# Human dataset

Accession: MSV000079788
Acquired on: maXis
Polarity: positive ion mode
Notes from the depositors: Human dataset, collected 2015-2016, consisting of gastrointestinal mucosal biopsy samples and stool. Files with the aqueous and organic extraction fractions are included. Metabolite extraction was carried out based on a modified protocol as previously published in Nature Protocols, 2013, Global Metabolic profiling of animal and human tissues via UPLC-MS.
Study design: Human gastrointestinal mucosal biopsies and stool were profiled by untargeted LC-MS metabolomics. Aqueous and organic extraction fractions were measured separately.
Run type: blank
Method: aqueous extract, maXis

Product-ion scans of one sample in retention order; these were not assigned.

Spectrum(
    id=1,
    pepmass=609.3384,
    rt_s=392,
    mz=[167.088, 172.044, 184.071, 185.122, 208.215, 217.052, 253.252, 255.068, 267.180, 289.930, 291.913, 310.099, 312.112, 313.033, 313.225, 343.221, 352.267, 356.289, 392.923, 393.297, 435.300, 609.341],
    abundance=[7, 6, 5, 5, 7, 6, 6, 6, 6, 6, 5, 6, 5, 7, 6, 8, 7, 6, 5, 6, 5, 100]
)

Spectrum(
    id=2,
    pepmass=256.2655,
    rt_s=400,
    mz=[88.078, 93.069, 102.092, 115.964, 116.106, 131.084, 142.120, 144.136, 145.099, 154.067, 155.083, 171.964, 173.100, 176.982, 195.127, 198.000, 203.129, 214.104, 238.155, 239.159, 254.193, 256.265],
    abundance=[8, 11, 9, 9, 10, 10, 9, 14, 8, 8, 8, 8, 8, 8, 11, 10, 8, 9, 11, 15, 18, 100]
)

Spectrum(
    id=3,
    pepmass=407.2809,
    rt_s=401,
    mz=[98.952, 124.999, 149.022, 175.074, 229.021, 281.176, 282.185, 286.156, 295.151, 300.973, 308.154, 309.055, 327.234, 328.226, 357.233, 359.871, 360.951, 362.224, 364.312, 373.235, 382.463, 407.282],
    abundance=[10, 11, 14, 11, 11, 19, 10, 11, 11, 13, 12, 12, 17, 17, 12, 11, 11, 12, 13, 15, 12, 100]
)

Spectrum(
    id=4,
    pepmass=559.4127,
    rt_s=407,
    mz=[114.093, 177.120, 179.003, 184.887, 194.995, 196.969, 210.988, 219.041, 228.995, 294.069, 296.111, 297.107, 301.150, 301.203, 311.012, 381.158, 421.287, 483.282, 498.488, 517.393, 557.425, 559.415],
    abundance=[9, 6, 6, 10, 13, 7, 12, 8, 11, 7, 6, 6, 7, 8, 7, 12, 7, 6, 6, 8, 7, 100]
)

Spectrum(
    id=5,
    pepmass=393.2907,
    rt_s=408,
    mz=[64.887, 116.968, 121.026, 134.088, 149.021, 156.975, 167.003, 173.007, 184.981, 188.999, 198.998, 218.034, 219.021, 281.161, 284.113, 318.669, 331.174, 345.279, 355.193, 391.204, 391.350, 393.289],
    abundance=[7, 8, 8, 8, 10, 11, 10, 8, 8, 10, 9, 7, 8, 11, 8, 7, 12, 8, 8, 10, 16, 100]
)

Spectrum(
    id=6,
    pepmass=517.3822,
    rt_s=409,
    mz=[164.981, 178.997, 180.000, 180.978, 181.976, 182.974, 194.992, 196.973, 197.007, 198.006, 198.987, 210.987, 213.003, 214.981, 228.998, 230.976, 277.105, 295.118, 297.124, 309.135, 515.372, 517.381],
    abundance=[47, 82, 18, 37, 19, 24, 100, 33, 49, 18, 38, 48, 47, 35, 77, 25, 32, 24, 23, 28, 51, 70]
)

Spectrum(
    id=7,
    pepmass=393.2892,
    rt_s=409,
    mz=[115.961, 116.980, 122.974, 133.086, 134.093, 149.018, 156.982, 169.009, 170.989, 174.988, 178.119, 185.011, 187.021, 189.002, 227.056, 281.167, 319.282, 327.223, 348.232, 349.227, 355.225, 393.289],
    abundance=[7, 6, 6, 7, 10, 23, 7, 6, 10, 9, 8, 7, 12, 6, 6, 12, 7, 7, 6, 8, 8, 100]
)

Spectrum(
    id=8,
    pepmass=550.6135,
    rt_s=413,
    mz=[91.057, 184.966, 185.106, 211.076, 227.189, 238.112, 287.174, 295.821, 303.210, 354.115, 355.152, 363.282, 373.345, 381.145, 392.082, 407.097, 447.143, 467.872, 495.010, 539.732, 547.314, 550.611],
    abundance=[5, 6, 6, 5, 6, 5, 6, 6, 6, 5, 6, 6, 6, 16, 7, 6, 6, 6, 6, 6, 6, 100]
)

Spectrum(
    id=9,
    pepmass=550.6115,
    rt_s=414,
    mz=[177.111, 187.932, 205.036, 216.178, 243.061, 252.049, 263.108, 270.092, 271.158, 295.063, 298.332, 315.188, 321.137, 323.950, 363.172, 365.209, 381.148, 382.157, 422.815, 495.307, 548.021, 550.614],
    abundance=[6, 6, 6, 7, 6, 6, 6, 6, 7, 5, 10, 6, 6, 5, 5, 5, 11, 7, 6, 6, 6, 100]
)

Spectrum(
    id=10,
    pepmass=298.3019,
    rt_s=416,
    mz=[102.087, 108.002, 121.082, 121.976, 130.119, 136.048, 151.100, 158.152, 181.150, 185.113, 186.185, 188.145, 192.977, 200.122, 231.162, 237.993, 238.908, 256.251, 280.297, 283.160, 284.091, 298.304],
    abundance=[15, 8, 9, 10, 9, 8, 11, 8, 8, 12, 7, 7, 8, 9, 8, 7, 8, 8, 7, 10, 7, 100]
)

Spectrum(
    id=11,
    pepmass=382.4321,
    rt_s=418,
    mz=[105.093, 111.077, 113.953, 119.083, 157.096, 165.052, 177.157, 179.173, 185.112, 210.047, 214.248, 216.257, 242.080, 267.145, 277.086, 289.203, 289.683, 303.294, 315.301, 321.305, 368.205, 382.430],
    abundance=[9, 9, 8, 8, 7, 7, 9, 7, 10, 7, 29, 7, 8, 7, 7, 8, 8, 8, 7, 7, 8, 100]
)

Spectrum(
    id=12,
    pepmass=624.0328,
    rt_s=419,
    mz=[393.969, 475.992, 477.987, 540.003, 558.013, 622.029, 624.034],
    abundance=[2, 3, 5, 10, 4, 100, 2]
)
